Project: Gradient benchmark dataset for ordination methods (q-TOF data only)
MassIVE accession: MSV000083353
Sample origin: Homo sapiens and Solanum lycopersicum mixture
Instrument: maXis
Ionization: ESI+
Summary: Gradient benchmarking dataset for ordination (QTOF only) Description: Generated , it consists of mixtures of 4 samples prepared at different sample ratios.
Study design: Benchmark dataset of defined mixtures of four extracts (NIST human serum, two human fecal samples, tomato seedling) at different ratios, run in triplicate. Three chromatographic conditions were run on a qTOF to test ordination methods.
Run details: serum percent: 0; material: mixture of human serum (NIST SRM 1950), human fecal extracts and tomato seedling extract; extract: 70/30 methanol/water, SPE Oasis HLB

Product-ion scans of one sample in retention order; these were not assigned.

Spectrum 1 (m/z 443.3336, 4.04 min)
| mz | Relative intensity |
| ----- | ----- |
| 77.0384 | 0.05 |
| 95.0882 | 0.08 |
| 121.1043 | 0.09 |
| 135.0820 | 0.13 |
| 151.0755 | 1.00 |
| 152.0877 | 0.06 |
| 159.1171 | 0.12 |
| 173.0949 | 0.06 |
| 175.1074 | 0.06 |
| 184.0601 | 0.06 |
| 189.0907 | 0.07 |
| 191.1079 | 0.33 |
| 192.1081 | 0.07 |
| 198.0999 | 0.05 |
| 199.1519 | 0.08 |
| 203.1047 | 0.07 |
| 205.1235 | 0.06 |
| 441.3036 | 0.11 |

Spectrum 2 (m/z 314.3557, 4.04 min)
| mz | Relative intensity |
| ----- | ----- |
| 93.0713 | 0.19 |
| 94.0663 | 0.14 |
| 97.0789 | 0.11 |
| 109.0666 | 0.14 |
| 110.0681 | 0.18 |
| 157.1055 | 0.13 |
| 158.1006 | 0.11 |
| 174.1861 | 0.67 |
| 186.2228 | 1.00 |
| 187.2207 | 0.19 |
| 191.0432 | 0.12 |
| 191.0681 | 0.11 |
| 214.1183 | 0.11 |
| 254.2482 | 0.21 |
| 312.2329 | 0.17 |

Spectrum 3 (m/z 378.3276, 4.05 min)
| mz | Relative intensity |
| ----- | ----- |
| 95.0603 | 0.14 |
| 111.0764 | 0.02 |
| 122.0809 | 0.03 |
| 133.0641 | 0.03 |
| 137.0618 | 0.04 |
| 240.2711 | 0.05 |
| 303.2794 | 0.03 |
| 305.2957 | 1.00 |
| 306.2989 | 0.21 |
| 315.2779 | 0.02 |
| 317.2984 | 0.06 |
| 332.3067 | 0.46 |
| 333.3057 | 0.08 |
| 334.3210 | 0.17 |
| 343.2737 | 0.02 |

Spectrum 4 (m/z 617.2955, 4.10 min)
| mz | Relative intensity |
| ----- | ----- |
| 135.1178 | 0.05 |
| 203.0490 | 0.06 |
| 243.0829 | 0.06 |
| 261.2184 | 0.06 |
| 265.0078 | 0.09 |
| 271.1126 | 0.05 |
| 283.0209 | 1.00 |
| 284.0265 | 0.08 |
| 289.9462 | 0.08 |
| 335.2590 | 0.43 |
| 336.2605 | 0.09 |
| 351.9566 | 0.08 |
| 393.9698 | 0.07 |
| 415.9758 | 0.07 |
| 475.9885 | 0.09 |
| 477.9903 | 0.11 |
| 540.0078 | 0.29 |
| 558.0223 | 0.11 |

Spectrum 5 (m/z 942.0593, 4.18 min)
| mz | Relative intensity |
| ----- | ----- |
| 143.1171 | 0.14 |
| 171.1123 | 0.25 |
| 176.0398 | 0.23 |
| 203.1376 | 0.22 |
| 228.1336 | 0.14 |
| 290.0793 | 0.49 |
| 359.1387 | 0.22 |
| 387.1338 | 0.78 |
| 388.1343 | 0.16 |
| 472.2206 | 0.26 |
| 500.2216 | 1.00 |
| 501.2198 | 0.22 |
| 585.3076 | 0.15 |
| 613.3014 | 0.71 |
| 614.3129 | 0.14 |
| 728.3965 | 0.15 |
| 753.3621 | 0.20 |
| 842.3988 | 0.15 |

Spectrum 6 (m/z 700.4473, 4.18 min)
| mz | Relative intensity |
| ----- | ----- |
| 91.0546 | 0.03 |
| 130.0833 | 0.05 |
| 155.1022 | 0.04 |
| 175.1305 | 0.03 |
| 183.1185 | 0.04 |
| 210.1199 | 0.05 |
| 231.1232 | 0.04 |
| 308.1261 | 1.00 |
| 309.1117 | 0.06 |
| 309.1318 | 0.09 |
| 357.2918 | 0.04 |
| 386.2013 | 0.03 |
| 398.2392 | 0.25 |
| 399.2426 | 0.04 |
| 415.2838 | 0.12 |
| 527.2025 | 0.03 |
| 563.2689 | 0.05 |
| 621.4680 | 0.03 |

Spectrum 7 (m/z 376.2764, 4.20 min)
| mz | Relative intensity |
| ----- | ----- |
| 133.1013 | 0.12 |
| 135.1158 | 0.15 |
| 147.1162 | 0.20 |
| 161.1326 | 0.12 |
| 187.1484 | 0.10 |
| 201.1652 | 0.14 |
| 208.1459 | 0.25 |
| 209.1292 | 0.78 |
| 210.1333 | 0.10 |
| 218.1293 | 0.41 |
| 275.1756 | 0.42 |
| 292.2027 | 0.98 |
| 293.1864 | 0.65 |
| 294.1899 | 0.11 |
| 302.1861 | 1.00 |
| 303.1890 | 0.19 |
| 357.2790 | 0.21 |
| 358.2523 | 0.11 |

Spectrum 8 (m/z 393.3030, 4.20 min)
| mz | Relative intensity |
| ----- | ----- |
| 107.0848 | 0.02 |
| 149.0193 | 0.02 |
| 209.1283 | 0.07 |
| 257.0482 | 0.03 |
| 275.1777 | 0.07 |
| 292.2036 | 0.13 |
| 293.1874 | 0.07 |
| 294.1906 | 0.04 |
| 302.1874 | 0.13 |
| 303.1923 | 0.05 |
| 337.2155 | 0.03 |
| 358.2513 | 0.02 |
| 359.2534 | 0.03 |
| 376.2603 | 1.00 |
| 377.2615 | 0.20 |
| 378.2658 | 0.03 |

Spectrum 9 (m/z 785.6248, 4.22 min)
| mz | Relative intensity |
| ----- | ----- |
| 135.1169 | 0.04 |
| 161.1317 | 0.04 |
| 175.1503 | 0.02 |
| 195.1384 | 0.03 |
| 207.1387 | 0.03 |
| 209.1539 | 0.03 |
| 215.1802 | 0.03 |
| 221.1536 | 0.03 |
| 235.1702 | 0.03 |
| 247.1694 | 0.03 |
| 261.1838 | 0.04 |
| 321.2594 | 0.03 |
| 339.2683 | 0.18 |
| 340.2737 | 0.05 |
| 357.2791 | 1.00 |
| 358.2835 | 0.25 |
| 359.2861 | 0.04 |
| 375.2887 | 0.07 |

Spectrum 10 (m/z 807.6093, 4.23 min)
| mz | Relative intensity |
| ----- | ----- |
| 155.0719 | 0.03 |
| 257.0818 | 0.02 |
| 377.1708 | 0.02 |
| 411.2564 | 0.09 |
| 412.2555 | 0.11 |
| 413.2641 | 0.03 |
| 415.1979 | 0.02 |
| 415.2821 | 1.00 |
| 416.2849 | 0.23 |
| 417.2881 | 0.02 |
| 503.3831 | 0.02 |
| 805.4997 | 0.03 |

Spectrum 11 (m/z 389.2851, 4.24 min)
| mz | Relative intensity |
| ----- | ----- |
| 95.0865 | 0.14 |
| 119.0817 | 0.14 |
| 133.1001 | 0.17 |
| 145.0995 | 0.21 |
| 147.1164 | 0.27 |
| 159.1159 | 0.26 |
| 161.1333 | 0.14 |
| 175.1492 | 0.14 |
| 185.1341 | 0.17 |
| 199.1487 | 0.18 |
| 201.1645 | 0.14 |
| 215.1790 | 1.00 |
| 229.1584 | 0.19 |
| 243.1741 | 0.14 |
| 325.2528 | 0.75 |
| 326.2584 | 0.24 |
| 335.2367 | 0.21 |
| 353.2462 | 0.19 |

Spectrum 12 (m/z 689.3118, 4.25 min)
| mz | Relative intensity |
| ----- | ----- |
| 123.0374 | 0.34 |
| 138.0549 | 0.33 |
| 149.0960 | 0.30 |
| 187.1365 | 0.25 |
| 287.2104 | 0.26 |
| 295.0985 | 0.33 |
| 308.1282 | 0.30 |
| 403.2463 | 0.31 |
| 403.2805 | 0.63 |
| 405.2204 | 0.42 |
| 557.2070 | 0.45 |
| 573.2048 | 0.33 |
| 602.0208 | 0.33 |
| 657.2607 | 0.76 |
| 658.2562 | 0.37 |
| 659.2576 | 0.34 |
| 674.2556 | 1.00 |
| 675.2576 | 0.33 |

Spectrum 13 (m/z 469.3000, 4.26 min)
| mz | Relative intensity |
| ----- | ----- |
| 93.0695 | 0.38 |
| 95.0841 | 0.40 |
| 97.0270 | 0.57 |
| 105.0688 | 0.43 |
| 107.0853 | 0.63 |
| 110.0702 | 0.65 |
| 119.0863 | 0.46 |
| 121.1006 | 0.75 |
| 127.0379 | 0.38 |
| 131.0861 | 0.36 |
| 133.1022 | 0.42 |
| 145.1036 | 0.55 |
| 156.0766 | 0.72 |
| 159.1169 | 0.46 |
| 173.1290 | 0.44 |
| 215.1772 | 0.36 |
| 307.2261 | 1.00 |
| 308.2315 | 0.35 |

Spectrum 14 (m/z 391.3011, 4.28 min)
| mz | Relative intensity |
| ----- | ----- |
| 133.1004 | 0.10 |
| 145.1008 | 0.60 |
| 147.1167 | 0.16 |
| 149.1321 | 0.21 |
| 159.1166 | 0.16 |
| 161.1321 | 0.11 |
| 185.1317 | 0.10 |
| 199.1481 | 0.31 |
| 201.1639 | 0.22 |
| 213.1637 | 0.22 |
| 215.1798 | 0.25 |
| 227.1796 | 0.16 |
| 309.2580 | 1.00 |
| 310.2616 | 0.23 |
| 319.2423 | 0.11 |
| 337.2530 | 0.22 |
| 355.2641 | 0.46 |
| 356.2669 | 0.10 |

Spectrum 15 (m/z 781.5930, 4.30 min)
| mz | Relative intensity |
| ----- | ----- |
| 145.1009 | 0.04 |
| 215.1794 | 0.05 |
| 245.1534 | 0.04 |
| 309.2581 | 0.74 |
| 310.2614 | 0.18 |
| 311.2644 | 0.02 |
| 319.2423 | 0.04 |
| 327.2686 | 0.04 |
| 337.2528 | 0.24 |
| 338.2556 | 0.07 |
| 355.2636 | 1.00 |
| 356.2671 | 0.27 |
| 357.2718 | 0.03 |
| 373.2739 | 0.96 |
| 374.2783 | 0.25 |
| 375.2788 | 0.03 |
| 391.2847 | 0.28 |
| 392.2886 | 0.08 |

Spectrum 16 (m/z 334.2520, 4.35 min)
| mz | Relative intensity |
| ----- | ----- |
| 86.0958 | 0.35 |
| 105.0686 | 0.08 |
| 112.0750 | 0.18 |
| 123.0440 | 1.00 |
| 124.0431 | 0.08 |
| 131.0852 | 0.07 |
| 140.1046 | 0.11 |
| 145.0649 | 0.10 |
| 146.0623 | 0.05 |
| 154.1211 | 0.10 |
| 161.0670 | 0.05 |
| 168.1356 | 0.06 |
| 210.1896 | 0.06 |
| 211.1154 | 0.05 |
| 224.1990 | 0.13 |
| 331.2194 | 0.05 |

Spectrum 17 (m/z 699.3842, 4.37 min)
| mz | Relative intensity |
| ----- | ----- |
| 156.0351 | 0.06 |
| 277.1385 | 0.07 |
| 347.0972 | 0.08 |
| 358.1649 | 0.29 |
| 358.6705 | 0.18 |
| 359.1671 | 0.07 |
| 365.1056 | 0.19 |
| 421.1360 | 0.08 |
| 537.3040 | 1.00 |
| 538.3076 | 0.30 |
| 539.3077 | 0.07 |
| 696.3454 | 0.06 |

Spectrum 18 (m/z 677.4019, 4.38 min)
| mz | Relative intensity |
| ----- | ----- |
| 109.1000 | 0.07 |
| 121.1010 | 0.08 |
| 123.1162 | 0.06 |
| 135.1163 | 0.11 |
| 145.1015 | 0.07 |
| 147.1165 | 0.08 |
| 149.1317 | 0.11 |
| 159.1171 | 0.09 |
| 161.1331 | 0.08 |
| 163.1482 | 0.08 |
| 173.1336 | 0.10 |
| 187.1485 | 0.07 |
| 243.2113 | 0.22 |
| 261.2215 | 1.00 |
| 262.2258 | 0.17 |
| 335.2593 | 0.22 |
| 336.2621 | 0.06 |
| 353.2694 | 0.18 |

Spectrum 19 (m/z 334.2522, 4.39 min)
| mz | Relative intensity |
| ----- | ----- |
| 84.0805 | 0.07 |
| 86.0948 | 0.55 |
| 112.0734 | 0.18 |
| 119.0871 | 0.11 |
| 123.0432 | 1.00 |
| 124.0489 | 0.16 |
| 126.0895 | 0.10 |
| 151.0785 | 0.11 |
| 159.1151 | 0.08 |
| 163.0742 | 0.11 |
| 163.1469 | 0.08 |
| 173.1338 | 0.09 |
| 188.9272 | 0.08 |
| 224.2048 | 0.13 |
| 226.0416 | 0.08 |
| 249.1484 | 0.09 |
| 314.2132 | 0.07 |

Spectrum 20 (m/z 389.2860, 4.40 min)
| mz | Relative intensity |
| ----- | ----- |
| 133.1010 | 0.17 |
| 145.1008 | 0.48 |
| 147.1163 | 0.91 |
| 157.1011 | 0.13 |
| 159.1176 | 0.20 |
| 161.1331 | 0.19 |
| 197.1325 | 0.21 |
| 199.1490 | 0.38 |
| 211.1486 | 0.23 |
| 213.1651 | 0.38 |
| 215.1786 | 0.14 |
| 243.1388 | 0.13 |
| 307.2438 | 0.34 |
| 325.2540 | 1.00 |
| 326.2577 | 0.21 |
| 335.2367 | 0.19 |
| 353.2487 | 0.29 |
| 371.2583 | 0.17 |

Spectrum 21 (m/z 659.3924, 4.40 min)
| mz | Relative intensity |
| ----- | ----- |
| 91.0394 | 0.14 |
| 95.0850 | 0.15 |
| 107.0850 | 0.11 |
| 109.0296 | 0.15 |
| 113.0951 | 0.10 |
| 119.0846 | 0.12 |
| 121.0989 | 0.17 |
| 127.0406 | 0.14 |
| 135.1154 | 0.18 |
| 145.0489 | 0.22 |
| 149.1330 | 0.20 |
| 159.0681 | 0.11 |
| 159.1185 | 0.10 |
| 183.0666 | 0.16 |
| 201.0741 | 0.14 |
| 261.2200 | 0.40 |
| 335.2592 | 1.00 |
| 336.2651 | 0.27 |

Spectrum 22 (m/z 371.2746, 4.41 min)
| mz | Relative intensity |
| ----- | ----- |
| 91.0550 | 0.14 |
| 107.0852 | 0.14 |
| 145.1009 | 0.57 |
| 147.1175 | 1.00 |
| 148.1200 | 0.15 |
| 157.1008 | 0.17 |
| 159.1169 | 0.20 |
| 161.1333 | 0.21 |
| 185.1336 | 0.15 |
| 197.1348 | 0.26 |
| 199.1491 | 0.40 |
| 211.1477 | 0.18 |
| 213.1645 | 0.41 |
| 225.1636 | 0.13 |
| 268.2648 | 0.34 |
| 307.2386 | 0.13 |
| 325.2531 | 0.69 |
| 353.2477 | 0.17 |

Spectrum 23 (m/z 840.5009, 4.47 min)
| mz | Relative intensity |
| ----- | ----- |
| 155.0141 | 0.05 |
| 216.0627 | 0.06 |
| 254.2475 | 0.08 |
| 285.1992 | 0.03 |
| 285.2443 | 1.00 |
| 286.2519 | 0.15 |
| 287.2549 | 0.03 |
| 365.2084 | 0.12 |
| 405.2007 | 0.15 |
| 406.2009 | 0.04 |
| 408.2548 | 0.11 |
| 426.2629 | 0.22 |
| 427.2579 | 0.05 |
| 437.1961 | 0.15 |
| 448.2458 | 0.12 |
| 449.2497 | 0.04 |
| 532.3481 | 0.03 |
| 542.3247 | 0.03 |

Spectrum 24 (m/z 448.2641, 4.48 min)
| mz | Relative intensity |
| ----- | ----- |
| 133.1022 | 0.10 |
| 136.9335 | 0.06 |
| 149.0964 | 0.08 |
| 151.0770 | 0.06 |
| 172.9510 | 0.08 |
| 176.9959 | 0.07 |
| 189.1610 | 0.07 |
| 195.0058 | 0.34 |
| 246.9914 | 0.07 |
| 273.2169 | 0.06 |
| 285.2415 | 0.64 |
| 286.2502 | 0.15 |
| 287.2052 | 0.09 |
| 387.1923 | 0.18 |
| 405.2053 | 1.00 |
| 406.2083 | 0.23 |
| 421.1656 | 0.07 |
| 439.1805 | 0.09 |

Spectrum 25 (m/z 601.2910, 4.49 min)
| mz | Relative intensity |
| ----- | ----- |
| 121.1000 | 0.02 |
| 149.0230 | 0.05 |
| 162.0560 | 0.06 |
| 212.9840 | 0.02 |
| 230.9952 | 0.09 |
| 249.0040 | 0.12 |
| 250.0053 | 0.04 |
| 257.1518 | 0.03 |
| 298.1250 | 0.04 |
| 301.1522 | 0.03 |
| 341.0525 | 0.05 |
| 355.2662 | 0.03 |
| 375.2509 | 1.00 |
| 376.2549 | 0.25 |
| 377.2653 | 0.04 |
| 417.2567 | 0.03 |
| 503.2951 | 0.03 |
| 583.2523 | 0.03 |

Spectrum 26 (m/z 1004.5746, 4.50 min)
| mz | Relative intensity |
| ----- | ----- |
| 155.0176 | 0.03 |
| 216.0643 | 0.06 |
| 254.2439 | 0.03 |
| 285.2432 | 1.00 |
| 286.2186 | 0.05 |
| 286.2456 | 0.23 |
| 338.1671 | 0.03 |
| 365.2079 | 0.13 |
| 366.2151 | 0.03 |
| 408.2514 | 0.22 |
| 409.2564 | 0.03 |
| 410.2499 | 0.03 |
| 426.2638 | 0.58 |
| 427.2654 | 0.17 |
| 617.1405 | 0.03 |
| 617.2308 | 0.33 |
| 618.2170 | 0.04 |
| 619.2261 | 0.03 |

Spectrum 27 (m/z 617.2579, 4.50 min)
| mz | Relative intensity |
| ----- | ----- |
| 201.0061 | 0.09 |
| 219.0181 | 0.14 |
| 246.9756 | 0.10 |
| 264.9720 | 0.26 |
| 282.9816 | 0.73 |
| 283.9806 | 0.12 |
| 300.9909 | 1.00 |
| 317.1790 | 0.61 |
| 318.1848 | 0.10 |
| 335.1902 | 0.31 |
| 336.1901 | 0.07 |
| 357.0115 | 0.13 |
| 375.0242 | 0.25 |
| 391.2188 | 0.13 |
| 540.0095 | 0.24 |
| 557.2061 | 0.14 |
| 558.0166 | 0.13 |
| 599.2169 | 0.13 |

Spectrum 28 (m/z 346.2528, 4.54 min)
| mz | Relative intensity |
| ----- | ----- |
| 98.0579 | 0.07 |
| 107.0458 | 0.05 |
| 123.0435 | 1.00 |
| 124.0478 | 0.17 |
| 129.0673 | 0.04 |
| 131.0515 | 0.05 |
| 135.0982 | 0.04 |
| 137.0931 | 0.05 |
| 145.0672 | 0.09 |
| 149.0578 | 0.13 |
| 155.0186 | 0.04 |
| 159.0774 | 0.06 |
| 163.0785 | 0.19 |
| 173.0596 | 0.06 |
| 175.0775 | 0.10 |
| 185.0986 | 0.05 |
| 187.1095 | 0.05 |
| 199.0774 | 0.05 |

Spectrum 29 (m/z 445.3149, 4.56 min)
| mz | Relative intensity |
| ----- | ----- |
| 109.0648 | 0.20 |
| 165.1271 | 0.21 |
| 173.0961 | 0.29 |
| 181.1219 | 0.23 |
| 183.1187 | 0.21 |
| 185.1326 | 0.19 |
| 227.1436 | 0.39 |
| 245.1558 | 0.25 |
| 265.1584 | 0.32 |
| 283.1712 | 0.22 |
| 301.1797 | 0.31 |
| 311.2001 | 0.29 |
| 313.2162 | 0.19 |
| 331.2268 | 0.35 |
| 391.2657 | 0.20 |
| 409.2757 | 0.53 |
| 427.2863 | 1.00 |
| 428.2882 | 0.23 |

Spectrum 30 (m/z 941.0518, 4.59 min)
| mz | Relative intensity |
| ----- | ----- |
| 84.0821 | 0.03 |
| 102.0546 | 0.05 |
| 129.1010 | 0.12 |
| 130.0987 | 0.03 |
| 136.0744 | 0.04 |
| 181.0965 | 0.04 |
| 187.1074 | 1.00 |
| 188.1117 | 0.09 |
| 209.0933 | 0.17 |
| 242.1820 | 0.03 |
| 298.1400 | 0.09 |
| 300.1558 | 0.03 |
| 316.1470 | 0.06 |
| 428.2520 | 0.05 |
| 499.2816 | 0.05 |
| 646.3522 | 0.03 |
| 721.3615 | 0.03 |
| 849.4063 | 0.03 |
